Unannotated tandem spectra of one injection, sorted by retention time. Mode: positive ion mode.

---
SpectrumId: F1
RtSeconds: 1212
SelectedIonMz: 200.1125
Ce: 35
moz: [81.006,83.017,94.914,97.902,112.043,121.994,124.107,129.994,140.124,140.997,141.926,154.070,159.134,170.157,172.098,177.030,182.002,183.048]
h: [23,78,22,24,42,44,25,41,46,28,21,49,69,26,74,25,337,1000]

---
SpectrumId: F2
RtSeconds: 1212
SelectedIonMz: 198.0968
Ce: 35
moz: [67.028,68.915,71.942,80.997,83.025,92.934,94.919,97.122,100.106,107.021,111.008,114.111,120.964,125.039,128.113,156.152,162.967,180.003]
h: [160,406,207,524,902,315,467,730,239,473,343,253,408,150,217,162,463,1000]

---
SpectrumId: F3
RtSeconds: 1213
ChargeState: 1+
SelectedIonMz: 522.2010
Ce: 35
moz: [162.084,162.956,190.820,248.896,270.109,284.325,313.030,324.943,341.858,342.658,343.338,387.852,424.118,430.468,450.401,486.793,504.275,505.066]
h: [26,21,17,39,32,17,39,1000,168,882,72,38,17,23,22,100,273,133]

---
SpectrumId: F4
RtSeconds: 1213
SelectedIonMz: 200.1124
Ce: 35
moz: [68.909,81.953,83.919,84.954,98.018,107.121,111.842,114.912,136.107,137.826,154.079,158.816,164.027,169.902,172.166,180.019,182.037,183.029]
h: [29,20,49,29,46,32,62,22,34,23,63,112,58,39,70,40,416,1000]

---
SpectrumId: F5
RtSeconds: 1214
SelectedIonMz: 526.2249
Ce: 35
moz: [165.055,182.948,184.119,250.837,257.878,306.095,347.020,365.162,376.086,427.733,429.910,461.713,464.205,480.396,508.329,510.274]
h: [105,1000,500,18,28,61,143,309,28,58,50,23,50,26,23,107]

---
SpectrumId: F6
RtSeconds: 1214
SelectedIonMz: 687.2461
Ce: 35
moz: [271.132,324.839,342.172,342.832,345.124,364.838,487.219,507.609,524.894,525.598,553.185,608.625]
h: [71,479,22,191,141,37,37,81,1000,24,50,21]

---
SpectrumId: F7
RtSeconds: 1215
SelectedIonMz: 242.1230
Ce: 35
moz: [109.000,111.050,130.004,144.142,152.171,161.126,164.818,170.022,183.009,196.114,198.172,200.212,200.988,207.040,214.150,223.228,224.080,225.049]
h: [49,53,40,30,44,31,32,103,1000,128,45,57,131,38,48,84,688,224]

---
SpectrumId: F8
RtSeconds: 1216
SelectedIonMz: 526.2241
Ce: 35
moz: [148.006,166.070,182.964,183.944,241.822,347.141,363.927,365.192,428.009,447.816,467.652,507.055,508.596,509.222]
h: [42,29,467,492,23,95,64,1000,51,34,48,37,50,19]

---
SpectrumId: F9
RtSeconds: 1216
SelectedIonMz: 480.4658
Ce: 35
moz: [136.851,164.992,182.002,183.060,183.875,197.013,258.177,297.069,304.118,317.152,392.810,427.410,434.205,435.120,439.173,449.930,462.027,463.226]
h: [50,110,1000,958,635,66,114,52,190,50,49,280,94,55,60,196,404,826]

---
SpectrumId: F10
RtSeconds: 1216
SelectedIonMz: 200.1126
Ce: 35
moz: [68.007,79.934,82.002,82.957,94.876,97.069,111.104,114.117,122.109,129.168,143.067,154.054,158.844,162.820,165.017,172.077,181.973,183.041]
h: [35,43,68,42,24,40,23,23,33,24,24,117,203,27,79,22,426,1000]

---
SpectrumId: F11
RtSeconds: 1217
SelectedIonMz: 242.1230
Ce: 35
moz: [125.928,149.081,153.923,156.899,168.935,169.908,181.106,183.001,184.013,195.975,197.158,197.873,201.017,214.223,219.021,223.267,224.069,225.047]
h: [21,42,127,24,48,98,36,1000,48,165,149,24,108,158,21,56,532,236]

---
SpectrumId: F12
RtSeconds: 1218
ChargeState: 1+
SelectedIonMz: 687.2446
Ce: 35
moz: [259.038,270.190,271.165,288.827,323.795,325.009,342.356,344.917,423.272,429.104,479.092,495.168,496.366,505.475,507.021,524.910,651.176,666.841]
h: [28,18,16,41,16,389,33,45,31,32,30,35,35,23,33,1000,21,43]

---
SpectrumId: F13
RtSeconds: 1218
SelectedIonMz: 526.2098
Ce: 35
moz: [148.175,165.105,181.967,182.985,183.951,247.013,289.776,316.724,347.236,349.926,365.171,368.681,380.269,427.810,437.014,446.036,482.053,507.321]
h: [44,188,87,1000,810,59,87,36,510,63,556,123,76,101,49,109,268,146]

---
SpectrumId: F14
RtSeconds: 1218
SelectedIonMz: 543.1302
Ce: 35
moz: [337.078,351.021,363.131,367.171,381.109,524.590]
h: [11,13,31,12,1000,15]

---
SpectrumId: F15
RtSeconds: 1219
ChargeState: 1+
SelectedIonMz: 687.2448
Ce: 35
moz: [253.121,258.988,270.738,276.993,288.773,325.021,342.064,342.889,345.263,391.018,451.102,486.516,507.465,511.260,521.344,525.015,670.212]
h: [63,36,100,36,89,688,106,24,57,24,82,18,184,93,65,1000,49]

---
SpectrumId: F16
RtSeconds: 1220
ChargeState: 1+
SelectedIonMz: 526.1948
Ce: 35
moz: [164.898,182.998,184.127,286.996,345.054,347.138,350.142,352.100,365.236,381.684,395.015,444.065,461.807,482.125,495.354,506.114,507.708,509.298]
h: [191,1000,177,71,45,96,50,60,776,81,81,112,46,53,129,59,79,47]

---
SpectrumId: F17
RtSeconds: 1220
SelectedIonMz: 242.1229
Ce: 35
moz: [107.114,127.848,138.959,145.045,150.141,154.188,161.010,169.027,170.066,182.978,196.132,197.080,200.915,206.227,206.978,213.998,224.036,225.088]
h: [42,21,32,59,43,70,102,69,139,1000,136,102,192,151,96,50,960,286]

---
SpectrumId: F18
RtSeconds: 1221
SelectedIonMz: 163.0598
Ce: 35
moz: [57.041,80.903,84.918,88.947,94.865,99.046,102.996,106.969,114.949,116.876,118.982,120.952,126.971,131.024,134.892,144.928]
h: [10,19,40,36,10,17,72,176,28,1000,21,201,89,16,202,604]

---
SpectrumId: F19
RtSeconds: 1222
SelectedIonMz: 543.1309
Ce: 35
moz: [183.103,350.411,351.202,375.068,381.073,469.004,524.970]
h: [19,12,24,17,1000,11,23]

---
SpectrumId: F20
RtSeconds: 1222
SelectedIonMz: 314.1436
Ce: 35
moz: [98.888,116.933,183.054,225.184,243.181,255.037,260.898,269.226,271.135,273.029,276.802,278.825,285.099,286.276,295.135,296.331,297.249,300.130]
h: [199,1000,13,16,32,24,16,25,24,38,20,610,20,164,50,562,62,55]

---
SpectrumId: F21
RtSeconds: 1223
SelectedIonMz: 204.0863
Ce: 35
moz: [59.908,84.074,95.902,96.873,113.938,125.993,126.939,137.960,144.000,144.976,150.049,156.004,162.109,162.956,168.005,180.837,185.939,187.023]
h: [618,60,116,47,488,316,77,156,196,573,70,278,125,126,1000,52,645,286]

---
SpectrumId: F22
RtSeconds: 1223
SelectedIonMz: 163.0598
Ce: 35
moz: [60.979,82.916,84.957,90.889,98.966,101.069,103.007,104.919,106.948,108.933,114.867,116.990,118.896,120.967,127.002,130.999,134.920,145.002]
h: [13,15,27,17,30,20,98,18,173,17,33,1000,13,191,124,14,172,644]

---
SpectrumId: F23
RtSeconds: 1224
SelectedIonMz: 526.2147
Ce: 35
moz: [164.981,166.164,183.110,184.207,304.110,343.318,350.091,352.194,365.148,392.126,435.047,462.135,467.282,496.177,503.119,507.928,508.889,509.504]
h: [304,501,840,1000,202,559,462,281,851,209,193,146,309,99,328,114,134,74]

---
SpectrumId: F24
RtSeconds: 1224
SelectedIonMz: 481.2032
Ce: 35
moz: [136.959,146.949,164.992,183.068,183.998,463.301]
h: [30,42,163,1000,11,12]

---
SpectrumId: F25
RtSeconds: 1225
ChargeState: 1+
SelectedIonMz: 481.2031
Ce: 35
moz: [137.017,147.018,165.008,183.011]
h: [31,40,148,1000]

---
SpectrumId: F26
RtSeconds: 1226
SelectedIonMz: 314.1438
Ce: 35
moz: [98.979,116.989,183.165,183.940,225.006,243.210,259.260,260.856,269.270,271.099,273.090,278.708,285.315,296.317,297.083,300.140]
h: [170,1000,14,15,14,11,17,53,11,29,14,532,11,396,102,27]

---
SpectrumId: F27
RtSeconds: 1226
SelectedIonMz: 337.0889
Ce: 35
moz: [123.039,172.937,175.089,206.952,209.180,216.948,237.151,249.231,259.296,278.274,279.210,281.137,291.102,300.912,306.957,309.203,310.118,318.889]
h: [152,100,404,107,187,126,103,108,92,239,129,148,318,196,183,331,145,1000]

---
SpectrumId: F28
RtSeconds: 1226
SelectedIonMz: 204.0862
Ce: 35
moz: [84.001,84.991,95.927,113.973,126.008,126.977,138.006,143.974,145.034,150.009,156.017,158.080,160.002,162.026,162.926,168.037,185.973,186.972]
h: [60,140,222,573,539,56,201,194,708,45,323,45,65,102,269,1000,708,283]

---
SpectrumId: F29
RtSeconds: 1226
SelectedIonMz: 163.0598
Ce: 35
moz: [72.888,81.035,85.018,89.005,90.996,99.010,103.084,104.993,107.011,114.968,116.959,119.108,121.029,127.014,131.063,133.104,134.899,145.055]
h: [16,15,31,63,30,26,86,25,211,40,1000,13,301,133,13,16,235,689]

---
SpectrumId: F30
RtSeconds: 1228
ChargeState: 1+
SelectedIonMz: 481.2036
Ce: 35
moz: [137.039,146.975,164.977,183.052]
h: [26,43,181,1000]

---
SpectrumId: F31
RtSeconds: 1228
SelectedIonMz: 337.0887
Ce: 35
moz: [128.925,149.179,157.042,175.157,187.042,191.110,206.151,207.169,251.007,272.265,274.993,275.982,287.315,295.722,309.226,317.190,318.945,322.066]
h: [93,157,136,936,108,92,86,105,97,96,267,142,112,133,139,84,1000,88]

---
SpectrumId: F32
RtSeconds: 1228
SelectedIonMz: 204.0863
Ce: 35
moz: [59.960,84.960,95.962,113.992,126.022,126.920,137.991,143.876,145.004,150.069,156.002,158.134,161.977,162.947,167.955,176.092,186.010,187.010]
h: [686,119,186,521,491,84,189,122,543,82,286,57,102,221,1000,60,858,273]

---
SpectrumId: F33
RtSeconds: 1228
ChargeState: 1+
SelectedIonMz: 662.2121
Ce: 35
moz: [241.116,258.900,269.009,285.283,287.033,305.050,414.797,432.767,450.664,460.892,475.282,478.981,496.155,497.089,608.245,626.034,626.866,643.669]
h: [73,94,91,72,273,601,109,96,396,85,62,1000,58,99,153,90,59,47]

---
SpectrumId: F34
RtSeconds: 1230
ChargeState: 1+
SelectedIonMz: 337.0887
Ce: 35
moz: [130.874,135.007,149.073,175.150,203.117,215.120,249.024,250.126,256.128,270.026,271.294,272.907,275.156,291.210,301.356,309.157,318.326,319.131]
h: [238,104,372,607,132,89,87,86,89,83,86,157,144,96,217,187,516,1000]

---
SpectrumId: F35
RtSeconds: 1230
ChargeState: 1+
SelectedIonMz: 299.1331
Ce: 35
moz: [101.108,118.984,137.003,180.962,229.105,239.947,253.069,255.162,255.973,257.087,262.902,271.065,280.922,281.747,283.137,284.119,290.270,297.127]
h: [76,130,1000,49,80,44,103,38,38,76,92,80,738,48,789,51,45,82]

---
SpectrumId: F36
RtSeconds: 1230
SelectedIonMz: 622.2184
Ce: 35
moz: [197.085,210.983,255.094,264.812,272.832,286.863,321.311,322.790,378.932,396.773,418.654,436.876,453.295,454.284,455.022,472.942,586.114,586.920]
h: [131,93,434,430,185,100,73,1000,84,666,76,104,102,666,527,75,378,330]

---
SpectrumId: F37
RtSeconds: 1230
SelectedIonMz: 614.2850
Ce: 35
moz: [337.138,433.852,440.843,478.215]
h: [768,846,1000,700]

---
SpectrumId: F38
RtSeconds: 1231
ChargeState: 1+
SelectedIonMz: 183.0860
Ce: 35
moz: [68.994,99.029,110.984,128.972,137.006,141.919,146.977,164.985]
h: [19,13,12,48,133,38,254,1000]

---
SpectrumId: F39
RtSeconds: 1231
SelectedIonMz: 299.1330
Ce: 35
moz: [100.927,118.938,131.074,137.051,169.054,185.221,211.119,213.251,229.171,253.236,255.230,256.935,263.095,269.188,271.109,281.181,283.153,284.112]
h: [94,213,95,967,177,69,46,60,113,172,86,77,118,57,209,781,1000,234]

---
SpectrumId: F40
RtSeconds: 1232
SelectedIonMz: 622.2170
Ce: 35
moz: [211.055,228.964,254.946,264.936,272.890,313.006,322.722,354.194,369.317,396.849,400.981,418.937,422.720,436.363,482.056,550.808,586.664,604.246]
h: [82,67,152,195,41,50,1000,81,31,143,31,128,33,69,40,48,262,181]

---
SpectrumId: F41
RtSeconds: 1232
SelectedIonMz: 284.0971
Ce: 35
moz: [95.080,104.953,127.006,135.040,145.032,230.272,230.933,239.069,242.239,247.303,248.967,266.132,267.048,270.078]
h: [14,171,21,15,11,37,170,16,12,33,1000,124,15,22]

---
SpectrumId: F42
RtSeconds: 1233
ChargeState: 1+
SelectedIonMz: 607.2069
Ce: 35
moz: [229.047,272.828,284.859,311.314,322.873,325.132,342.347,343.015,379.173,416.763,418.302,436.908,454.868,456.976,474.815,492.118,587.143,589.070]
h: [124,160,860,193,380,546,290,410,408,160,127,154,142,453,1000,234,238,710]

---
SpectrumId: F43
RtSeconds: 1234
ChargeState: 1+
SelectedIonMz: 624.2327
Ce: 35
moz: [248.820,273.966,284.898,322.815,324.975,416.915,437.104,456.203,456.896,474.240,474.901,518.221,564.208,586.626,588.823,606.162,606.858,615.729]
h: [33,35,158,86,51,102,34,48,95,47,250,42,44,33,210,842,1000,70]

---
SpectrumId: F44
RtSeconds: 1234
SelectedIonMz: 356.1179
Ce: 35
moz: [140.902,175.151,177.074,179.894,193.091,269.156,309.343,310.901,314.237,315.260,327.309,328.399,332.298,337.412,338.676]
h: [17,12,414,13,19,14,12,17,58,12,30,10,13,83,1000]

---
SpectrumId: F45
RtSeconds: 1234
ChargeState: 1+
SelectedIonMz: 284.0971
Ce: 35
moz: [93.001,95.026,104.973,134.968,149.169,152.937,167.050,225.141,227.987,230.887,237.973,247.308,248.295,249.022,266.286,267.098,268.097,269.882]
h: [101,91,81,103,94,54,77,66,60,254,51,188,439,1000,179,73,161,533]

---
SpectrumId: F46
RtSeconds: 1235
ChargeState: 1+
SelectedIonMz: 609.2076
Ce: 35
moz: [247.054,265.056,311.157,330.977,355.166,362.097,393.407,416.825,419.260,429.150,458.987,472.798,503.995,548.188,564.197,588.933,591.192,593.270]
h: [84,467,271,275,205,156,79,167,116,70,79,217,124,85,110,152,436,1000]

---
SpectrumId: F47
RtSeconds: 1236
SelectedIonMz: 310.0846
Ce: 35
moz: [116.888,143.948,144.928,161.908,162.972,179.961,180.989,233.984,235.039,274.106,291.005,292.041]
h: [10,13,22,124,214,1000,444,151,72,23,37,95]

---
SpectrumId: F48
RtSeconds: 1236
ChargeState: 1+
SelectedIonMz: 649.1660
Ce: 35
moz: [311.162,323.271,332.958,351.125,353.201,387.139,413.147,449.344,467.157,472.912,480.988,499.805,515.111,517.082,519.321,577.148,619.103,631.183]
h: [908,1000,348,513,315,393,252,497,299,794,308,337,261,227,464,343,283,295]

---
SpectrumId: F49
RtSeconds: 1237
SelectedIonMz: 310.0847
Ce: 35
moz: [143.976,145.010,161.931,163.039,179.979,180.998,234.057,235.084,245.983,274.181,291.035,292.101]
h: [14,28,134,232,1000,478,155,83,11,24,24,114]

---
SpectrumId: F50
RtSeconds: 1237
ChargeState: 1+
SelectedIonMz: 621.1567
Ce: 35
moz: [180.938,235.000,311.026,312.018,323.075,353.148,386.958,459.070,481.249,602.153,603.278]
h: [48,30,1000,17,16,13,19,26,29,30,160]

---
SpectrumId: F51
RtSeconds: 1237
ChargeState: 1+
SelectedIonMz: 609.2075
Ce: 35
moz: [235.277,251.052,264.967,267.127,285.156,293.171,310.809,355.082,397.439,417.363,457.107,473.119,476.955,479.364,485.146,555.471,573.544,593.411]
h: [114,354,608,102,253,76,522,205,73,165,100,121,171,197,139,118,121,1000]

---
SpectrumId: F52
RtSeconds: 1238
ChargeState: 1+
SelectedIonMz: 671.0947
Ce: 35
moz: [237.108,433.155,449.171,528.185,529.061,529.998,546.143,547.011,548.035]
h: [60,28,12,155,961,18,217,1000,10]

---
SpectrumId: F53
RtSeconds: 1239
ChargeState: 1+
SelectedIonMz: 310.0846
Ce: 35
moz: [117.026,144.092,145.014,161.995,162.937,179.971,181.071,233.995,235.058,246.141,274.090,291.153,292.062,293.158]
h: [14,13,19,144,226,1000,440,153,98,12,18,17,105,10]

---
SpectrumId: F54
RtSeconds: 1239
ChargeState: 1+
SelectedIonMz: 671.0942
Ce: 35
moz: [237.141,433.052,528.313,529.063,530.181,546.006,546.996,548.091]
h: [65,39,151,912,13,101,1000,11]

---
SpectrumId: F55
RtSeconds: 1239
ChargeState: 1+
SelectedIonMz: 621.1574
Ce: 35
moz: [181.212,235.011,311.019,312.132,322.937,353.365,387.140,441.093,459.231,475.002,603.198]
h: [19,14,1000,20,13,14,13,11,14,17,144]

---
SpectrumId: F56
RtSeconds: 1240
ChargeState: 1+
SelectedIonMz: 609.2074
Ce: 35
moz: [250.947,265.221,284.969,303.253,310.807,355.083,372.967,437.125,474.701,475.491,476.426,479.130,511.038,519.044,534.124,579.030,591.656,593.325]
h: [141,108,93,69,244,765,69,80,343,73,97,63,141,98,120,136,243,1000]

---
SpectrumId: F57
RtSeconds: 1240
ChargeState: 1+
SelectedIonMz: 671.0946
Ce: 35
moz: [237.032,414.955,433.037,449.193,528.963,530.027,546.995,548.041]
h: [48,17,30,11,994,12,1000,12]

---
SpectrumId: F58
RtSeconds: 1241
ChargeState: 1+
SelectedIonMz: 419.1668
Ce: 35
moz: [136.979,147.027,150.959,165.032,171.069,182.962,257.119,333.208,357.129,375.181,401.303]
h: [84,34,32,162,16,1000,13,14,11,37,61]

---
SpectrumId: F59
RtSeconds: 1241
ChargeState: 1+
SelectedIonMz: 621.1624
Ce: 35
moz: [180.837,190.921,234.939,275.238,297.150,307.273,311.112,312.038,322.902,353.360,387.773,417.334,425.679,429.096,481.251,491.009,585.447,603.230]
h: [23,28,44,23,30,46,1000,35,80,42,15,50,16,47,48,29,14,316]

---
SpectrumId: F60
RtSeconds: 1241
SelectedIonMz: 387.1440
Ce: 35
moz: [119.106,123.049,132.980,137.057,147.032,151.058,165.066,182.992,314.366,340.341,341.411,368.918]
h: [15,16,35,57,32,86,161,1000,35,31,14,13]

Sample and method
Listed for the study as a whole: Petroselinum crispum, blank sample
MS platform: LTQ-FT (Thermo Fisher Scientific)
Sample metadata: treatment: greenhouse grown, 15N labeled; organism: Petroselinum crispum; tissue: shoot
Study: LC-MS analysis of parsley
